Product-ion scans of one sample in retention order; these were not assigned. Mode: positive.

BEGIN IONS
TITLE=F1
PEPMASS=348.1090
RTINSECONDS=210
329.0838 19
320.1313 27
315.0402 19
310.0282 22
309.1229 20
309.0757 23
309.0459 61
308.0758 40
307.0912 30
305.1285 21
305.0698 25
291.1684 30
286.1606 20
281.1384 22
273.0216 34
263.1213 36
259.2453 47
223.1472 26
136.0632 34
132.0903 21
130.0654 100
121.0663 36
END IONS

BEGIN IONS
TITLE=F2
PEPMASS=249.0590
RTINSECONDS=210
234.1467 45
231.1688 22
231.0787 34
230.0672 25
218.0813 18
209.0367 47
207.0586 23
207.0272 100
206.9895 72
189.0540 51
188.9131 20
187.0832 29
181.1043 20
179.0271 22
173.0661 21
166.9754 20
163.0366 49
163.0024 81
162.9940 35
129.0717 24
124.1113 44
102.0864 31
END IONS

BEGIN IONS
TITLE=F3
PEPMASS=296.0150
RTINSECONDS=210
281.0863 3
265.0868 13
264.1494 5
247.0768 5
178.0887 10
162.0694 7
162.0581 4
161.0604 100
139.9578 3
136.0887 5
136.0768 4
135.0908 3
135.0792 7
133.0670 14
123.1195 4
121.0666 38
117.0715 3
106.0730 3
105.0713 32
103.0542 3
95.0493 5
93.0708 4
END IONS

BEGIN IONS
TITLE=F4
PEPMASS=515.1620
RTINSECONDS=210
496.1860 41
481.1106 50
473.1104 46
458.1842 48
445.1002 100
420.0945 39
379.9859 41
362.0374 49
353.0623 48
341.0964 51
326.0830 44
325.1373 47
324.1132 75
324.0957 83
309.0656 51
307.0539 66
300.0768 66
299.9498 46
163.0159 53
159.0331 41
119.0533 54
109.0296 62
END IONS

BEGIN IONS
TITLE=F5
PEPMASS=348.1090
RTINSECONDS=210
348.1083 100
334.0961 28
329.1274 37
323.0871 42
308.0664 51
307.1152 33
301.0998 34
297.1210 29
294.2452 33
292.1058 38
290.0623 43
281.1390 70
279.2596 28
271.1076 31
248.9967 34
225.0310 27
180.1349 28
174.0769 32
157.0630 37
141.9573 29
136.0633 37
130.0651 61
END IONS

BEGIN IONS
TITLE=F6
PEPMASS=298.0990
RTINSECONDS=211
283.0987 12
282.0845 8
281.0929 12
273.1130 9
267.0649 10
259.0723 12
258.9909 12
257.1013 11
237.0911 9
216.9838 14
216.9601 21
211.0699 8
178.0843 8
177.0556 43
162.0665 12
161.0602 100
149.0618 24
135.0857 13
133.0661 24
121.0636 30
117.0775 8
105.0724 42
END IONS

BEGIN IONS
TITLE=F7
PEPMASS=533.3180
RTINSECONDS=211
515.1736 4
487.3129 9
486.3071 30
473.0965 5
303.1993 7
302.1956 18
299.0464 4
185.1720 5
184.1722 24
128.1084 5
123.1189 16
103.0964 7
102.0919 100
81.0728 7
END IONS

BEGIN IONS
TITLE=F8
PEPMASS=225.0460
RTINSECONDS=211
213.0049 17
209.0720 16
209.0478 14
196.0990 15
194.0838 13
193.0768 100
192.0276 13
191.0706 17
186.0528 25
184.0939 14
183.9353 17
183.0907 20
183.0468 33
183.0246 14
178.0106 13
165.0525 16
142.9073 46
141.9642 24
141.9539 12
124.8927 16
121.0246 14
97.9695 78
END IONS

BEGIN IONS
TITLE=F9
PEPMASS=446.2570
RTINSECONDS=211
434.0826 5
431.1086 11
431.0832 13
414.0853 15
413.0806 100
387.0982 4
374.0280 6
369.0972 6
329.0656 4
327.0908 4
287.0466 7
255.1541 4
242.1516 4
242.1330 7
216.1229 45
200.1314 7
177.0568 11
159.0669 17
151.0782 4
145.0298 4
123.1193 6
120.0830 4
END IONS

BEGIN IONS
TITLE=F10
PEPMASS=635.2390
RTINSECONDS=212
515.1512 2
476.1226 3
475.1230 9
449.1357 4
448.1331 24
447.1292 100
429.1179 5
411.1084 5
394.0865 11
351.0882 2
339.0854 2
328.0904 3
327.0857 14
298.0804 3
297.0770 15
286.0797 15
285.0764 91
171.0648 3
129.0549 4
111.0442 6
85.0301 2
83.0490 3
END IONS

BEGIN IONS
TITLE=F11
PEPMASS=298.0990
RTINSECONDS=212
286.0498 24
281.1356 32
280.1014 27
280.0140 27
265.0906 32
259.0759 33
258.0050 31
257.9854 41
257.0984 29
241.0875 25
240.0747 27
238.0070 61
237.0590 29
216.9598 100
216.9482 29
196.0480 49
178.0860 38
161.0599 79
151.0765 72
135.0829 27
121.0645 69
105.0710 50
END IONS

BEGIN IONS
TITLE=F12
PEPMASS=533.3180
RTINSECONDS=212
495.1164 11
494.1106 43
493.1076 95
491.1118 6
486.3069 6
484.4968 5
467.0102 4
435.1831 13
414.1229 9
347.9830 7
306.1194 6
302.1912 9
300.0543 16
300.0372 8
299.0479 100
259.0913 8
184.1680 8
177.0543 14
145.0296 8
123.1216 12
102.0918 18
84.0819 9
END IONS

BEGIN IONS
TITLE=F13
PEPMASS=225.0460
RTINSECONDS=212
225.0489 15
213.0177 18
213.0070 28
212.0045 32
199.0764 16
194.9994 41
193.0789 25
192.9965 12
183.9355 15
183.0577 21
178.0072 15
165.9195 14
165.0060 13
151.0476 16
149.0122 12
142.9056 26
142.0422 29
141.9599 62
132.0593 12
129.0561 14
125.0180 24
97.9690 100
END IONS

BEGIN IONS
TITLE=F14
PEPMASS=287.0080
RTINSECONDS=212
275.1900 5
270.0830 7
269.1005 4
268.9791 5
259.0544 5
257.1023 6
256.0855 4
246.1325 19
246.0801 5
246.0365 12
245.1294 100
241.1004 5
239.0855 8
217.1309 9
212.0701 5
204.0613 6
203.9992 7
190.0229 8
151.0748 9
121.0306 5
120.0838 35
98.0619 9
END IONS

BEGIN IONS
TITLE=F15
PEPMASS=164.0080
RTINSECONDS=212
152.0644 22
150.0706 19
146.0549 15
145.0308 42
140.0515 21
138.0494 21
136.1223 12
136.0236 14
135.1006 17
135.0440 85
133.0562 14
128.8844 12
126.9531 22
124.9603 31
121.0684 72
117.0300 25
108.0198 15
103.0525 21
97.9406 14
94.9698 17
92.0560 19
81.9505 100
END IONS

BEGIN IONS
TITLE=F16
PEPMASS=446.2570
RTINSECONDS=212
434.0790 14
431.1022 37
429.1471 26
428.2346 19
413.0841 100
408.1591 19
406.1499 15
400.0798 20
390.1528 17
389.1682 13
387.1920 12
353.0660 11
332.0635 11
331.0338 14
302.0406 13
300.0716 12
298.0762 15
287.0557 18
216.1276 38
200.1698 13
194.0799 17
145.0200 10
END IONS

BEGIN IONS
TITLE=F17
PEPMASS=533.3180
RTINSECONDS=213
519.2393 19
515.1631 18
508.7039 55
502.1634 26
501.1645 18
494.1161 21
493.1020 48
490.1120 42
389.1677 19
383.1594 19
373.0241 18
370.9893 20
370.1418 18
356.1123 18
300.0504 21
299.0513 100
270.1027 27
231.0874 29
153.0603 17
145.0287 22
137.0637 46
102.0940 32
END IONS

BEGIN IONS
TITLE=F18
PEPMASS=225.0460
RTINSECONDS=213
212.0015 10
198.0520 7
186.9419 9
184.1235 7
184.0759 7
183.9337 34
183.0623 6
171.1048 9
165.9196 11
159.9680 11
157.0377 9
151.0437 12
142.9127 10
142.9041 10
141.9607 28
125.0980 23
124.8951 18
107.0884 10
100.9330 12
99.9708 8
98.9633 7
97.9692 100
END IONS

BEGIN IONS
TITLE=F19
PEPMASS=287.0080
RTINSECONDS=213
269.1128 8
269.0965 57
269.0658 13
257.0973 58
252.0935 7
251.0873 42
246.0183 7
245.1250 25
240.0930 9
240.0790 8
239.0849 100
231.0811 12
227.0701 9
224.0622 9
223.0543 9
214.0703 7
213.0677 47
195.0565 9
190.9384 7
171.0231 11
151.0778 11
120.0827 14
END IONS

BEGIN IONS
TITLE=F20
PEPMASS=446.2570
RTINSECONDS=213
431.1360 2
431.1133 2
429.0630 2
409.1742 2
408.1687 3
404.0815 2
404.0519 2
399.1026 3
389.1061 2
291.1865 3
288.0564 7
287.0551 100
251.0893 3
216.1245 5
178.0352 2
177.0560 18
151.0749 3
145.0558 2
145.0285 5
123.1153 3
116.0341 2
91.0544 2
END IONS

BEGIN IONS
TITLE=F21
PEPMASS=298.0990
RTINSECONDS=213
284.1383 100
265.0875 22
259.0763 50
257.0411 19
256.1445 23
256.0928 23
256.0619 16
251.0797 19
241.0725 17
241.0587 13
239.0867 13
238.0919 16
237.0766 20
231.0799 19
223.0506 55
218.1394 14
216.9571 20
213.0753 32
178.0372 14
151.0767 37
102.0953 15
91.0534 20
END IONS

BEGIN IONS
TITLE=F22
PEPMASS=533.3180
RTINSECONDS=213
533.3175 96
501.1653 55
481.1225 44
471.1866 43
447.3660 84
430.0019 66
372.1402 66
366.2566 51
344.1241 64
323.0886 62
307.0947 44
287.1140 87
269.1003 53
256.0703 52
243.0290 87
237.1257 49
207.0574 45
201.0543 47
182.0614 100
177.0573 59
137.0640 44
123.1198 52
END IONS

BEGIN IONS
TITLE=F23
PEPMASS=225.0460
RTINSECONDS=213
209.0714 13
200.0966 7
194.0786 9
185.0424 7
184.9938 7
183.9335 30
183.0654 14
171.1031 30
167.0676 11
160.9167 7
142.9044 23
141.9587 51
125.0959 40
124.8972 18
113.9648 10
109.1000 7
107.0891 10
97.9691 100
97.1023 31
96.0930 9
83.0852 11
56.9434 9
END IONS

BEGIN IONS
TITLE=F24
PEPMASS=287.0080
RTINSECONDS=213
285.1079 8
270.0939 6
269.0956 68
257.1104 11
257.0953 45
251.0845 45
246.0184 10
245.1280 13
244.2193 7
240.0928 10
239.0868 100
231.0758 13
223.0602 6
217.0728 7
214.0727 10
213.0810 14
213.0680 47
203.9959 7
203.0688 8
195.0645 13
188.9100 8
151.0760 16
END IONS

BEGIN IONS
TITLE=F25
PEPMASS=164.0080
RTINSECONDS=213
150.0556 4
150.0311 2
150.0027 18
149.9934 9
149.0510 3
145.0262 5
139.0097 100
137.0676 3
137.0571 4
127.0576 5
124.9567 7
122.0399 3
121.0667 8
118.0637 3
118.0372 3
117.0510 2
111.0178 3
109.0123 3
91.0588 6
89.0369 5
82.0337 4
79.0250 3
END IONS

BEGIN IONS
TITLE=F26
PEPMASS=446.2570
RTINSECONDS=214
429.0734 3
341.7228 3
325.0621 2
288.0594 7
287.0556 100
216.1229 5
200.0734 2
177.0540 13
145.0300 12
122.0509 2
END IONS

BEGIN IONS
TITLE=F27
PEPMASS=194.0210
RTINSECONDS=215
179.0016 14
178.0505 7
178.0263 33
177.9970 8
176.0738 22
167.0368 8
167.0149 7
165.0712 9
165.0515 15
155.0256 7
152.0771 15
152.0072 10
151.0756 100
137.0617 8
135.0424 9
134.0338 16
133.0279 37
119.0506 25
113.9638 74
111.9700 7
92.0585 6
72.9385 21
END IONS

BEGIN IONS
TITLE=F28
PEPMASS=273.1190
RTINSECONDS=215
259.0755 26
255.0767 28
241.0834 40
236.0273 56
235.0145 29
234.0154 27
233.9981 24
232.0359 35
215.0873 24
214.0588 27
190.9452 25
189.0412 30
189.0250 29
153.0135 100
147.0489 64
136.0634 40
122.0719 39
121.0697 36
121.0601 45
119.0529 28
107.0549 25
79.0555 26
END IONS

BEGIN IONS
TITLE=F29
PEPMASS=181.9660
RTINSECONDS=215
168.0352 16
168.0060 42
167.0046 88
149.0221 12
146.0298 12
145.0294 12
143.9301 44
141.9838 27
141.9581 21
141.0124 17
140.0518 22
139.9899 46
139.0108 12
125.0468 12
113.9615 33
101.9562 12
100.9567 42
99.9861 11
99.9606 13
98.9611 73
97.9696 100
95.9770 12
END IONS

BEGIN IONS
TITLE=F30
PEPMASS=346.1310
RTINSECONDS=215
308.1721 37
306.9924 39
306.1178 26
305.0908 29
304.9937 30
303.0950 49
285.0832 26
265.0284 36
263.0232 96
262.9976 58
246.9695 46
230.9684 28
221.0423 27
215.9530 43
198.0704 33
194.0665 48
151.0771 100
136.0636 29
133.0683 27
133.0091 32
119.0508 56
105.0706 45
END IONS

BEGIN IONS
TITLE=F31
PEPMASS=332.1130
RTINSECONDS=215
316.1239 5
316.0617 5
315.2748 24
315.1975 8
315.0678 7
315.0404 10
314.2683 100
298.1256 5
296.2586 12
295.1062 5
294.0284 5
293.0732 6
293.0389 5
292.1769 13
291.0543 5
279.2392 7
279.2245 6
246.1154 7
158.1522 5
149.0591 5
135.0417 13
121.0655 12
END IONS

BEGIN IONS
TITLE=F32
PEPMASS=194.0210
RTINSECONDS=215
179.0598 30
179.0355 22
178.9797 23
177.9901 37
176.0707 40
170.0125 21
168.1358 26
168.0602 22
165.0727 36
163.0736 19
155.0305 24
153.0174 38
152.0054 35
151.0772 93
136.0907 20
133.0291 22
119.0501 19
117.0134 23
113.9655 100
105.0718 50
91.0535 19
72.9399 58
END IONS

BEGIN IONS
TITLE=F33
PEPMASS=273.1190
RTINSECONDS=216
259.0852 37
255.1259 26
241.0801 70
236.0295 100
234.9867 43
234.0111 82
233.0365 32
233.0033 37
232.0975 22
231.9962 35
230.0966 23
205.0135 46
194.0755 24
193.9669 63
190.9903 38
189.9650 57
189.0778 24
189.0132 26
161.0590 31
153.0209 94
147.0406 29
136.0621 28
END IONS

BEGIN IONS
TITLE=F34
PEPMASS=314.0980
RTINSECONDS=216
302.0428 26
299.0607 19
297.2625 17
296.2567 100
285.0286 15
277.1008 19
276.0198 18
275.0395 18
273.1341 43
270.0481 19
269.0909 15
258.0523 16
255.1317 33
245.1357 23
245.0892 18
232.9511 17
231.9916 56
229.0847 25
221.1330 21
161.0585 18
151.0401 15
121.0652 28
END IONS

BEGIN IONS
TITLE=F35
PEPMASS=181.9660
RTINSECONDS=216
167.0378 9
167.0029 12
164.0742 18
159.9689 10
158.0510 13
156.0814 11
154.0640 22
145.0288 55
143.0242 7
141.9837 33
141.9578 32
140.0412 33
140.0335 11
139.9880 40
117.0328 44
115.0491 13
114.9671 10
100.9592 47
99.9675 14
98.9620 77
97.9715 100
89.0360 19
END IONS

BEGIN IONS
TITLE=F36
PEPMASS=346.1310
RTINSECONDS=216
332.1387 7
321.1259 23
308.0578 9
307.1140 9
307.0883 7
306.0700 7
306.0453 13
303.2135 7
302.0391 10
283.0371 17
267.0732 9
266.0396 12
265.1057 8
265.0269 100
263.0191 7
250.0072 22
247.0215 8
222.0452 7
221.0368 28
202.1311 6
177.0591 13
145.0262 8
END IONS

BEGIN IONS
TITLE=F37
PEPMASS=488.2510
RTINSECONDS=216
472.2814 25
461.1283 27
418.2140 86
390.2287 47
389.2283 80
369.0857 25
342.2339 27
331.0870 100
330.1387 29
325.1024 41
302.1982 37
295.1198 52
294.1113 36
220.1338 27
202.1137 27
194.1441 36
182.0815 31
177.0564 51
161.0921 28
145.0342 54
137.0614 38
122.0587 52
END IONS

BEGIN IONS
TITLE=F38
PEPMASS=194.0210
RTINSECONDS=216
180.0597 12
179.0256 10
178.0514 40
177.0548 20
176.1125 10
176.0349 31
165.0758 11
160.1859 11
160.1202 12
160.0378 19
154.0679 13
152.0047 33
151.0704 31
151.0397 10
135.0793 10
133.0281 37
113.9665 100
108.0854 19
105.0376 14
95.0500 14
72.9393 17
END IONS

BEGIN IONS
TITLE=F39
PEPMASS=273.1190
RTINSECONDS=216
259.0518 19
245.0573 22
241.0810 29
234.0589 28
234.0074 23
232.9967 26
231.9979 73
231.0009 40
230.1082 19
230.0892 25
215.0725 20
207.9833 26
201.0840 19
191.9606 28
191.0733 31
190.9744 30
189.9706 100
189.0096 20
148.0819 25
140.1064 31
136.0642 21
131.0873 20
END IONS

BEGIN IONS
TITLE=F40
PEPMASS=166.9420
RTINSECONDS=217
165.0666 21
152.0597 29
152.0426 26
151.0385 19
148.0759 100
141.0680 54
140.0557 18
138.0144 26
134.0615 19
134.0357 24
134.0228 32
133.0456 19
130.0074 66
128.9521 48
128.0648 36
127.0538 92
126.8646 29
124.1055 26
109.0532 20
96.9642 39
86.0170 50
78.9980 46
END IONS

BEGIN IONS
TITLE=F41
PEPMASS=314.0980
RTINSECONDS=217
302.0434 53
299.1049 23
287.1345 31
285.0377 32
276.9834 24
276.0340 24
275.0658 26
274.9935 51
273.9911 24
273.0789 30
270.0530 26
267.0691 31
247.0610 31
246.1151 49
232.9899 40
231.9948 100
230.9615 32
191.0350 24
177.0479 28
126.0599 20
121.0659 64
103.0566 30
END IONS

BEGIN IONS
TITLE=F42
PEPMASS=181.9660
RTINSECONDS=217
166.1149 13
164.0098 8
158.0600 19
157.0723 7
153.0724 8
148.0487 9
145.0275 42
143.0501 8
143.0345 7
141.9828 19
141.9612 15
141.0499 17
140.0524 8
139.9953 18
139.9858 15
129.0732 9
125.0192 8
117.0347 100
111.9841 13
100.9574 43
98.9602 63
97.9692 68
END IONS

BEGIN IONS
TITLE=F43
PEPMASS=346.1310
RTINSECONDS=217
331.1057 11
329.0973 9
328.1635 7
321.1250 8
315.1201 7
307.1930 9
307.1433 6
306.1942 31
305.0693 7
283.0377 10
267.1310 7
267.0633 11
266.0298 13
265.0275 100
250.0079 27
221.0369 19
205.0112 10
178.0454 13
177.0535 14
152.0830 8
151.0752 24
119.0479 7
END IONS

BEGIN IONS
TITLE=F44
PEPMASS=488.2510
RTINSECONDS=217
471.1941 45
471.1779 38
449.0613 36
448.1045 38
446.2112 45
446.1794 43
445.1371 32
444.1000 52
436.1233 38
425.1996 54
421.0714 32
413.0738 35
399.1150 32
395.1970 39
316.1982 56
312.1222 65
279.1845 34
279.1148 42
278.0585 35
184.1726 42
177.0569 100
145.0288 31
END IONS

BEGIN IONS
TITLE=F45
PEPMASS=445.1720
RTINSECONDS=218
430.1518 5
416.7744 4
399.1161 7
386.0900 5
385.0864 5
382.7539 7
323.0879 6
318.0820 5
312.1844 10
303.3311 4
298.1693 11
287.0558 100
241.1675 4
216.1209 13
189.0538 8
184.1697 5
167.0692 6
165.0040 5
159.0642 5
123.1180 7
102.0915 17
96.0037 5
END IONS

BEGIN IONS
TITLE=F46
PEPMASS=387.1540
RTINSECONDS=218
372.1413 13
371.1328 10
355.1516 62
328.1133 13
323.1267 22
295.1324 14
263.1120 8
252.9762 10
233.1160 9
203.0695 9
194.0910 10
193.0874 100
181.0862 26
167.0712 53
163.0748 41
161.0604 31
151.0695 10
145.0628 13
137.0619 12
133.0656 22
131.0470 26
103.0574 11
END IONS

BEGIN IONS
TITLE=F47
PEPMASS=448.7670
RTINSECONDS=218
447.1199 3
431.1651 5
431.1089 6
420.2733 6
395.0735 3
388.9854 3
386.0625 5
373.0859 3
368.0909 3
364.0915 3
352.0523 3
325.1100 3
312.1770 7
307.0411 3
298.1940 3
298.1607 11
288.0584 20
287.0553 100
277.9837 3
216.1230 7
120.0820 3
102.0913 6
END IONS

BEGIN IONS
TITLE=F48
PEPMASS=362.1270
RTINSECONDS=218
344.1433 8
343.1361 10
333.1508 11
333.1346 18
325.1256 9
321.1311 17
315.1319 17
302.1201 26
301.1165 71
297.1227 11
284.1034 14
283.1071 59
274.1296 33
273.1244 100
271.1090 10
256.1155 15
255.1129 61
227.1165 12
213.1068 9
178.0890 10
151.0778 38
79.0600 9
END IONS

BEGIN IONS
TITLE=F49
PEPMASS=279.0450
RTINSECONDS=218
264.1625 5
262.1780 13
248.0877 12
245.0783 5
239.0916 6
239.0770 6
238.0884 19
205.0178 5
205.0046 13
201.0453 100
196.0478 6
190.0884 6
END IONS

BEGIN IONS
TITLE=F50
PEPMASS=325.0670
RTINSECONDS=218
325.0677 24
310.0880 30
308.0983 17
307.0979 82
297.1086 24
295.0904 14
294.0845 21
293.0833 100
292.0735 25
287.0864 14
283.1085 14
279.0746 15
268.0894 14
266.0888 16
265.0836 48
255.1076 23
242.0462 16
233.0605 19
201.0543 25
161.0585 71
151.0775 14
137.0615 21
END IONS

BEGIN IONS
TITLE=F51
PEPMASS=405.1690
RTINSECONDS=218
405.1716 20
389.1189 8
388.1995 10
369.0758 9
368.0859 10
355.1538 8
352.0745 9
352.0515 9
346.1472 14
321.0611 12
231.0922 8
206.1236 8
193.0855 38
179.0760 11
168.0730 16
167.0709 100
164.0777 10
163.0769 20
151.0771 17
133.0631 12
116.1107 12
103.0544 11
END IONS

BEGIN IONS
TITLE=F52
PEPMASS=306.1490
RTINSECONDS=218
306.1530 65
293.0699 19
292.0703 50
291.0607 16
290.1761 14
290.0948 14
289.1736 23
288.1908 47
277.0936 11
267.1639 21
267.0835 27
265.0936 17
250.0095 19
249.1039 13
248.0500 13
246.0683 12
226.0733 12
209.0747 17
182.9042 22
174.0061 13
152.0573 19
136.0638 100
END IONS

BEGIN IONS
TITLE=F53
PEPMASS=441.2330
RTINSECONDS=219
426.3441 11
425.2036 19
425.1581 13
423.1691 22
422.1733 15
408.1049 12
403.0200 10
399.1772 13
399.0211 11
396.1542 14
366.0569 13
340.0514 15
333.1705 12
307.1494 11
299.8293 13
295.1551 12
275.1352 20
209.1168 13
184.1701 10
170.1555 100
137.0642 13
102.0924 21
END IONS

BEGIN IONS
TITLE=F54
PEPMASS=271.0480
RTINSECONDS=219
271.0480 38
258.0561 34
256.0703 45
255.0662 41
253.0577 41
241.0811 32
240.0783 100
239.0677 41
235.1003 36
232.9986 46
231.9925 36
229.1085 40
229.0575 45
225.8622 46
212.0762 36
211.0748 47
208.9949 39
195.0831 63
145.1020 33
143.0481 32
125.0251 32
91.0605 38
END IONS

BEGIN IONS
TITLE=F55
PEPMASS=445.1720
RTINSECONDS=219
441.1238 13
429.1333 15
428.2744 14
427.3271 16
426.0752 14
402.1686 19
399.1219 14
388.0024 27
352.1718 11
334.1600 17
327.0886 38
288.1313 11
287.0512 35
285.0772 18
216.1242 14
207.1278 11
202.1013 12
195.0177 11
192.0815 15
171.1577 14
170.1543 100
113.0978 14
END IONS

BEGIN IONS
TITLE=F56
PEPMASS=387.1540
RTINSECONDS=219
387.1561 100
373.2441 44
371.1317 33
369.1348 33
359.1091 32
349.1524 34
348.0595 33
347.1077 41
341.0990 32
333.1212 45
312.0372 41
299.0934 49
285.0700 40
283.1504 34
233.0761 56
210.0116 49
193.0895 60
190.0533 91
187.0701 42
186.1505 33
180.0762 38
80.0636 34
END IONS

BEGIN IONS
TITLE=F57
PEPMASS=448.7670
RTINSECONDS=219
447.1282 100
431.1563 6
424.1942 5
407.1350 8
382.7664 5
357.1276 8
327.0810 6
312.1772 9
299.1526 7
297.0756 5
287.0577 9
273.1386 7
256.1110 5
253.0147 6
241.1696 5
202.1118 6
175.0404 5
168.0992 5
164.0354 6
161.0591 5
147.1552 5
120.0811 10
END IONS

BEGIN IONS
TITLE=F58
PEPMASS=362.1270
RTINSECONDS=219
347.0978 56
346.1259 53
323.0764 37
323.0392 97
322.0827 43
321.1357 100
321.1129 67
302.1167 46
301.1141 77
294.0790 48
286.1310 41
285.0877 49
283.1088 64
281.0567 56
275.0880 86
273.1870 56
273.1235 45
178.0860 49
178.0475 41
151.0764 98
136.0866 42
93.0723 45
END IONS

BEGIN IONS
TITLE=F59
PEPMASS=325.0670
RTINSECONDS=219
311.0499 37
310.0734 44
309.0898 98
307.0970 100
306.1551 41
299.0921 98
295.0614 39
293.0852 45
286.0665 34
283.1045 61
283.0597 74
283.0321 40
282.0838 48
281.0950 98
281.0755 52
275.0584 33
268.9814 35
267.0670 46
265.1255 64
201.1310 39
161.0633 41
147.1188 37
END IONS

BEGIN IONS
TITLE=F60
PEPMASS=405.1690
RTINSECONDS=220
389.0733 36
376.1886 53
373.1231 36
368.2369 44
368.0849 44
367.1002 54
363.1270 39
360.1041 100
355.1551 35
349.1224 44
347.1428 36
326.0082 36
323.1362 35
304.0000 43
298.0196 39
294.0783 38
293.1207 63
241.0886 55
226.1802 34
167.0668 45
151.0766 61
129.0687 59
END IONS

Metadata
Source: Lecanicillium psalliotae
MS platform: Xevo TQ MS
Study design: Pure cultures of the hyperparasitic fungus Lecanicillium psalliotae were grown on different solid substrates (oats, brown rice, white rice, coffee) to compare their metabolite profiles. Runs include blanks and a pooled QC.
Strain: H35
Medium: oats
Study: L psaliote H35 pure compared on three substrates
